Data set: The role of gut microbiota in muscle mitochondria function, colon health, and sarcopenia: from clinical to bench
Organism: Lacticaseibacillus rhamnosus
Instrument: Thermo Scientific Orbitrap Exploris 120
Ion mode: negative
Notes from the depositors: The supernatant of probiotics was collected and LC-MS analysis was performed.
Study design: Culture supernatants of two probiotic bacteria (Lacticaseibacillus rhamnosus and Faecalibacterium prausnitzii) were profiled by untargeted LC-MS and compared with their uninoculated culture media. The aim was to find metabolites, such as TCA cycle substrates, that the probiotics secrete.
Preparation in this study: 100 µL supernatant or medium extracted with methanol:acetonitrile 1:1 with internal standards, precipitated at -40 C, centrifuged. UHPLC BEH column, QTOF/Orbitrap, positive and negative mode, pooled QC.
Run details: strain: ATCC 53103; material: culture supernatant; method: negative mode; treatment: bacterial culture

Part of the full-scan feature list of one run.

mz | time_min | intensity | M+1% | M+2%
381.1 | 1.75 | 1.6e5 | - | -
520.2 | 1.75 | 1.1e5 | - | -
85.0 | 1.76 | 1.5e6 | - | -
333.1 | 1.76 | 5.9e5 | - | -
452.2 | 1.76 | 4.3e5 | 41 | -
342.1 | 1.76 | 3.8e5 | - | -
142.0 | 1.76 | 2.7e5 | - | -
541.2 | 1.76 | 1.4e5 | - | -
518.3 | 1.76 | 1.3e5 | - | -
320.1 | 1.76 | 1.0e5 | - | -
472.2 | 1.77 | 1.2e6 | 26 | -
222.1 | 1.77 | 9.3e5 | - | -
263.1 | 1.77 | 8.3e5 | - | -
420.1 | 1.77 | 3.5e5 | - | -
211.0 | 1.77 | 3.0e5 | - | -
500.2 | 1.77 | 2.8e5 | - | -
348.1 | 1.77 | 2.5e5 | - | -
422.1 | 1.77 | 2.4e5 | - | -
424.2 | 1.77 | 1.3e5 | - | -
168.1 | 1.77 | 1.1e5 | - | -
509.2 | 1.77 | 9.3e4 | - | -
240.1 | 1.78 | 9.9e5 | - | -
210.1 | 1.78 | 8.6e5 | - | -
221.1 | 1.78 | 7.1e5 | - | -
449.2 | 1.78 | 3.5e5 | - | -
314.1 | 1.78 | 2.6e5 | - | -
398.1 | 1.78 | 2.5e5 | - | -
336.1 | 1.78 | 1.6e5 | - | -
488.1 | 1.78 | 1.6e5 | - | -
517.2 | 1.78 | 8.6e4 | - | -
391.1 | 1.78 | 8.5e4 | - | -
411.1 | 1.79 | 8.5e5 | 23 | -
255.2 | 1.79 | 6.7e5 | - | -
497.2 | 1.79 | 1.8e5 | - | -
304.1 | 1.79 | 7.8e4 | - | -
138.1 | 1.80 | 7.8e5 | - | -
280.1 | 1.80 | 6.3e5 | - | -
97.0 | 1.80 | 1.8e5 | - | -
72.0 | 1.80 | 1.7e5 | - | -
423.2 | 1.80 | 1.2e5 | - | -
